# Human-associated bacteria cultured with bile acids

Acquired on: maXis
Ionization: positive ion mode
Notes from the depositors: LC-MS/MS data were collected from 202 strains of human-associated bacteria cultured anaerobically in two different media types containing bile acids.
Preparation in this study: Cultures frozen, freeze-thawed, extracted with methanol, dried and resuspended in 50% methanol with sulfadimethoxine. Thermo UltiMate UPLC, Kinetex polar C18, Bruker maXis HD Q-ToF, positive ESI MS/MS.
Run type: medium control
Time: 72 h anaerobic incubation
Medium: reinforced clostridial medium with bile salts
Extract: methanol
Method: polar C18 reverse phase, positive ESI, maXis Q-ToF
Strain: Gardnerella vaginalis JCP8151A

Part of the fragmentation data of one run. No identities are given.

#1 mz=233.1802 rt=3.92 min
strong (>30%): 217.1491 233.1788
medium (5-30%): 95.0687 98.9661 131.0692 133.0473 157.0838 162.0042 163.0858 165.0164 171.1018 174.9809 175.0998 177.1104 186.1254 187.0942 188.0440 189.1147 202.1254 202.9337 218.1592 226.9542

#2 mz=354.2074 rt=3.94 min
strong (>30%): 233.1800
medium (5-30%): 90.9598 92.0396 109.0859 119.9450 122.9680 149.0465 165.0199 170.9483 171.1010 216.1144 217.1490 233.2183 234.1818 267.0811 273.0842 288.9323 289.1289 297.9843 298.8929 300.9008 313.9424

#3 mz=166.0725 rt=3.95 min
strong (>30%): 84.9404 120.0633
medium (5-30%): 79.0325 80.9227 85.0043 93.0493 95.9243 103.0359 105.0278 119.9427 123.0588 124.0750 131.0264 131.0735 143.9884
weak (<5%): 107.0245

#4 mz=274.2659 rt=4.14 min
strong (>30%): 274.2655
medium (5-30%): 88.0559 102.0739 106.0687 256.2538
weak (<5%): 84.9418 98.0425 102.9967 135.0681 145.0340 180.9211 186.9144 194.9400 204.9539 206.9712 208.1576 211.0827 230.2427 231.1395 234.9402 251.0647 257.2587

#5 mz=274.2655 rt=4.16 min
strong (>30%): 274.2656
medium (5-30%): 88.0568 102.0732 106.0684 256.2524
weak (<5%): 84.9402 103.0780 107.0706 212.2275 230.2379 257.2543

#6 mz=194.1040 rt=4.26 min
strong (>30%): 107.0332 135.0279
medium (5-30%): 84.9374 97.9717 98.0400 108.0372 136.0318 150.1155 151.0873 153.0634 168.0177

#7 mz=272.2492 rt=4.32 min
strong (>30%): 88.0564 254.2377
medium (5-30%): 86.0410 100.0602 102.0740 106.0695 107.0705 118.9551 186.2101 194.9583 206.9131 210.8947 218.9424 224.2221 227.2189 228.8877 230.2385 243.8952 255.1087 255.2410 256.2549 257.2469

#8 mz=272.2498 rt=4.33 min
strong (>30%): 88.0566 100.0597 106.0699 254.2399
medium (5-30%): 84.9408 119.0735 155.0007 160.9117 169.0797 174.9810 176.9293 188.9053 210.9108 213.1040 222.9298 223.9091 230.1310 234.9380 242.9572 255.2404 256.2513 270.3045

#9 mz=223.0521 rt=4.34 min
strong (>30%): 81.0507 87.0275 97.9538 119.9411 133.9942 140.9458 149.0015 162.9512 163.0270 164.0121 178.9463 182.9376 190.9886 207.0206 208.0201 211.0044
medium (5-30%): 141.9173 151.0258

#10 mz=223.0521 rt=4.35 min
strong (>30%): 110.9953 190.9938 207.0237 208.0204 209.0027
medium (5-30%): 91.0341 123.0283 123.8813 126.9371 134.9318 136.0608 138.9901 151.0145 164.9285 172.0016 176.9700 177.0219 178.9471 183.1231 191.9861 197.0520 210.9913

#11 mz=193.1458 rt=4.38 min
strong (>30%): 107.0305 135.0290
medium (5-30%): 79.0369 98.0414 105.0289 105.0540 117.0468 118.8941 121.0527 142.0459 149.9307 153.0073 154.9646
weak (<5%): 105.9360

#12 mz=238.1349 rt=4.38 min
strong (>30%): 136.0984 178.1091
medium (5-30%): 84.9381 85.0643 106.0472 108.0614 109.0452 110.0507 112.8921 118.0548 124.0562 135.0882 137.0787 148.0593 149.0734 150.1202 154.9236 158.9119 163.0863 179.1122
weak (<5%): 117.0549

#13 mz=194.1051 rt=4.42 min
strong (>30%): 107.0336 135.0277
medium (5-30%): 80.9729 84.9387 95.0295 98.0442 108.0307 131.9077 136.0339 140.9358 144.0417 149.0936 155.9588 170.0041 170.9587 180.9021 192.0922 194.1084
weak (<5%): 98.9579 124.0926 161.9617

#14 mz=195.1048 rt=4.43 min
strong (>30%): 107.0323 135.0282
medium (5-30%): 76.9073 81.0127 81.0513 84.9406 88.9328 108.0375 115.9410 120.0634 125.0907 128.9662 136.0299 153.9359 195.1028

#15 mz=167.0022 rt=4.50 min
strong (>30%): 84.9403 120.0630
medium (5-30%): 77.0193 102.9534 103.0374 107.9176 122.0683 124.0708 139.1042
weak (<5%): 85.9422

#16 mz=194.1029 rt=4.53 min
strong (>30%): 107.0318 135.0290
medium (5-30%): 122.0029 130.9198 133.0497 136.0324 163.0490
weak (<5%): 105.0251 108.0383 108.9812 194.1012

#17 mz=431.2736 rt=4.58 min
strong (>30%): 431.2729
medium (5-30%): 80.9289 90.9556 154.9422 158.9518 167.1004 229.0886 241.0217 291.0888 316.8457 320.8241 321.0894 331.8662 336.8573 347.1016 359.1031 359.1773 361.2328 370.8919
weak (<5%): 332.0269

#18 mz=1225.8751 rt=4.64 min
strong (>30%): 355.2571 373.2682 817.5847
medium (5-30%): 356.2605 374.2714 391.2787 799.5721 800.5782 818.5872 819.5897

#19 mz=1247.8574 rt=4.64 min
strong (>30%): 431.2730 839.5671 840.5695
medium (5-30%): 432.2763 449.2844 841.5721
weak (<5%): 373.2682

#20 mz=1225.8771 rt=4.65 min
strong (>30%): 355.2575 373.2685 817.5847
medium (5-30%): 356.2604 374.2720 391.2793 799.5733 800.5769 818.5870 819.5923
weak (<5%): 375.2741

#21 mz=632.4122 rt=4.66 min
strong (>30%): 355.2572 465.2502
medium (5-30%): 356.2606 373.2682 431.2735 447.2382 466.2542
weak (<5%): 337.2427 374.2723 410.2507 448.2412 483.2607

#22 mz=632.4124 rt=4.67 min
strong (>30%): 355.2575 465.2488
medium (5-30%): 356.2605 373.2678 374.2743 431.2724 447.2380 466.2546 483.2617

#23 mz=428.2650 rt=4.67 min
strong (>30%): 355.2569
medium (5-30%): 245.1451 356.2603 373.2702
weak (<5%): 411.2164

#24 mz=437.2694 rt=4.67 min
strong (>30%): 355.2584 410.1790
medium (5-30%): 151.0576 157.0839 173.1176 183.1014 209.1404 213.1519 229.1536 236.1451 245.1521 334.1136 337.2501 356.2556 357.2598 396.2163 407.1646 409.1834 427.1869 428.2006 434.2840 435.2900

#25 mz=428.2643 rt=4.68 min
strong (>30%): 355.2574
medium (5-30%): 356.2603 373.2663 411.2171
weak (<5%): 147.1023 245.1458 337.2451 357.2656

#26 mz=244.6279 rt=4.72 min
strong (>30%): 206.1024 215.1083 224.1140 233.1192
medium (5-30%): 79.0352 81.0519 93.0502 105.0525 107.0685 119.0689 145.0853 156.0517 169.0603 170.0651 176.0677 177.0735 183.0731 190.0824 191.0931 196.0800 197.0958 203.0916

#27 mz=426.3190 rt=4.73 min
strong (>30%): 355.2578
medium (5-30%): 147.1025 159.1034 185.1202 213.1528 245.1446 259.1622 337.2472 356.2596 393.2056 411.2152 412.2195
weak (<5%): 119.0684 227.1724 261.1747

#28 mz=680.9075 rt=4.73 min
strong (>30%): 355.2570 373.2693
medium (5-30%): 356.2626 374.2712 430.2238 433.2740 447.2411 465.2510 651.3845
weak (<5%): 429.2711 632.4190

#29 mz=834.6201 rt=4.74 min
strong (>30%): 431.2731
medium (5-30%): 355.2581 373.2684 432.2777 449.2835

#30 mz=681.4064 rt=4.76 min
strong (>30%): 355.2572
medium (5-30%): 245.1452 338.2524 356.2618 373.2647 447.2453 448.2466 465.2526 466.2581 596.1960
weak (<5%): 401.2482 429.7745 456.7394 483.2540 486.2516 635.1892 651.8752
